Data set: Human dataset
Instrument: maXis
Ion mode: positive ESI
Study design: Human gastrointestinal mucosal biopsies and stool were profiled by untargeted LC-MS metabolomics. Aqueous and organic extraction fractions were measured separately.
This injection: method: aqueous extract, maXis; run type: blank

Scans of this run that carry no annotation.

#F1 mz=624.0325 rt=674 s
mass/charge:
331.952,393.969,455.988,475.992,477.987,540.005,541.009,558.016,622.028,624.031
Int.:
2.4,2.7,2.5,3.1,5.0,10.5,2.3,3.7,100.0,2.3

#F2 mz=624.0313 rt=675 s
mass/charge:
393.969,413.976,415.972,455.986,475.990,477.987,540.005,558.017,622.029,624.033
Int.:
2.3,2.3,2.0,4.4,3.4,5.7,12.1,4.8,100.0,2.5

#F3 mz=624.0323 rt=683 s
mass/charge:
393.970,413.976,415.971,455.985,475.992,477.988,540.006,558.016,622.029,624.033
Int.:
4.4,4.1,5.2,4.2,5.1,7.7,16.9,6.2,100.0,3.1

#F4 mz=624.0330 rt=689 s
mass/charge:
351.957,393.968,413.975,455.987,475.994,477.988,540.005,558.016,622.029,624.032
Int.:
2.6,3.9,2.9,3.3,2.8,6.1,14.6,5.7,100.0,2.5

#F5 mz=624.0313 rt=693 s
mass/charge:
393.968,413.975,415.972,455.987,475.991,477.988,540.004,558.014,622.029,624.032
Int.:
3.8,3.2,2.4,2.8,3.8,5.9,12.8,4.9,100.0,2.6

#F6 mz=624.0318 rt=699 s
mass/charge:
393.969,413.976,415.968,455.987,475.992,477.988,540.005,558.013,622.029,624.031
Int.:
4.1,2.8,2.6,3.4,2.6,5.3,12.5,4.1,100.0,3.4

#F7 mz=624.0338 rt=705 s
mass/charge:
393.968,455.984,475.992,477.989,540.005,558.016,622.029,624.031
Int.:
3.8,4.2,3.5,5.9,14.0,4.5,100.0,2.9

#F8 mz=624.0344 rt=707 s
mass/charge:
393.967,415.972,455.987,475.992,477.988,540.005,558.015,622.029,624.031
Int.:
3.2,2.6,3.0,3.0,5.4,12.3,3.6,100.0,2.2

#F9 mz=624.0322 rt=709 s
mass/charge:
331.951,393.970,415.971,455.985,475.993,477.988,540.004,558.015,622.029,624.036
Int.:
2.4,3.4,2.5,3.2,3.0,4.8,12.1,3.8,100.0,2.5

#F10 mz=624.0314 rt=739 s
mass/charge:
393.969,413.975,415.971,455.984,475.992,477.986,540.004,558.015,622.029,624.032
Int.:
3.1,2.3,2.2,3.6,3.5,6.0,13.5,4.6,100.0,2.9

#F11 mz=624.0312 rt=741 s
mass/charge:
331.952,393.968,413.976,455.986,475.990,477.988,540.004,558.013,622.029,624.032
Int.:
2.4,3.2,2.4,3.2,3.8,6.1,12.7,4.3,100.0,2.6

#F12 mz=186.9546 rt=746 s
mass/charge:
89.937,97.968,100.931,101.936,117.933,118.941,118.965,128.940,135.945,141.957
Int.:
14.6,47.9,100.0,21.4,21.3,60.6,14.5,38.0,18.8,23.3

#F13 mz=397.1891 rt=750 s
mass/charge:
113.961,115.958,133.969,168.001,229.919,254.922,351.961,373.962,375.954,393.975
Int.:
14.4,100.0,18.0,15.1,21.0,14.8,22.0,15.9,16.6,30.8

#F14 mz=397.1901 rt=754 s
mass/charge:
115.958,136.953,247.932,254.926,295.978,309.953,311.942,331.950,373.967,393.973
Int.:
100.0,19.8,20.5,21.7,22.4,27.9,27.4,25.6,25.1,21.2

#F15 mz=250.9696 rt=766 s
mass/charge:
98.068,113.963,115.958,117.957,133.968,150.969,167.918,176.936,185.925,186.939
Int.:
7.7,8.5,100.0,8.3,16.8,8.3,13.3,9.0,9.0,8.3

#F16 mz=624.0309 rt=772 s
mass/charge:
393.969,413.975,455.986,475.993,477.988,540.004,558.014,622.028,624.032
Int.:
3.3,2.1,2.6,2.8,4.3,12.9,4.5,100.0,2.5

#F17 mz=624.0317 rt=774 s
mass/charge:
331.951,393.968,455.986,475.992,477.987,540.004,558.015,622.029,624.031
Int.:
2.0,3.0,2.3,2.6,5.1,11.9,3.9,100.0,2.1

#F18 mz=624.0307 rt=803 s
mass/charge:
393.968,413.974,455.985,475.991,477.986,540.005,558.013,622.029,624.031
Int.:
3.0,2.7,2.5,2.9,5.0,12.8,4.3,100.0,2.4

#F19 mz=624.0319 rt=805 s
mass/charge:
393.968,455.985,475.992,477.987,540.004,558.014,622.029,624.031
Int.:
3.0,2.4,3.8,5.4,11.8,4.0,100.0,2.6

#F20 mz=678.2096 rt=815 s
mass/charge:
120.080,129.100,130.062,136.074,142.062,159.089,202.087,244.090,249.123,301.197
Int.:
79.0,100.0,71.5,31.8,24.3,65.9,19.5,21.4,34.7,20.3

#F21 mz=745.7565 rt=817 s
mass/charge:
120.079,129.101,130.064,136.076,141.062,159.090,201.126,235.105,243.132,681.367
Int.:
100.0,84.8,30.2,43.8,24.1,62.2,29.5,24.5,26.6,30.6

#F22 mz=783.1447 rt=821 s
mass/charge:
120.079,129.100,136.075,187.069,205.098,215.137,227.103,242.148,243.136,573.867
Int.:
80.8,100.0,40.7,31.1,35.9,34.0,36.5,33.6,40.2,39.9

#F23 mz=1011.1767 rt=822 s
mass/charge:
102.053,120.080,129.101,216.095,228.134,233.093,259.104,355.122,823.504,824.006
Int.:
40.8,100.0,51.5,31.2,22.8,20.9,27.7,17.6,25.6,22.2

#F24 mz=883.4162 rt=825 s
mass/charge:
120.080,129.102,136.074,159.089,195.110,197.126,205.062,227.099,327.140,824.013
Int.:
100.0,76.9,30.6,48.2,23.9,31.1,26.4,38.0,28.1,24.1

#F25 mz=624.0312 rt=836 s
mass/charge:
393.969,413.975,415.970,455.985,475.992,477.988,540.004,558.014,622.029,624.033
Int.:
3.6,2.1,2.3,2.5,3.1,5.7,11.9,4.9,100.0,2.2

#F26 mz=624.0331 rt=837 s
mass/charge:
331.952,393.969,413.977,455.987,475.992,477.987,540.005,558.015,622.029,624.034
Int.:
2.1,3.1,2.1,3.5,3.2,4.6,12.1,3.5,100.0,2.3

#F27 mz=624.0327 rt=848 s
mass/charge:
331.951,393.968,415.969,455.987,475.991,477.987,540.005,558.015,622.028,624.034
Int.:
2.5,4.1,2.4,3.1,3.5,5.9,14.1,5.5,100.0,3.0

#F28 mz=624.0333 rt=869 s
mass/charge:
393.969,413.975,415.970,455.985,475.990,477.987,540.005,558.015,622.028,624.033
Int.:
3.9,2.9,2.4,3.3,4.0,6.4,16.2,5.0,100.0,2.6

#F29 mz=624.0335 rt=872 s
mass/charge:
331.952,393.970,415.971,455.986,475.992,477.988,540.005,558.016,622.028,624.034
Int.:
2.2,2.9,2.6,2.5,3.5,4.4,12.0,4.6,100.0,3.1

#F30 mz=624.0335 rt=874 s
mass/charge:
331.952,393.969,413.974,415.971,455.986,475.990,477.988,540.004,558.016,622.029
Int.:
2.4,4.7,2.4,3.1,3.1,3.5,5.0,15.8,4.7,100.0
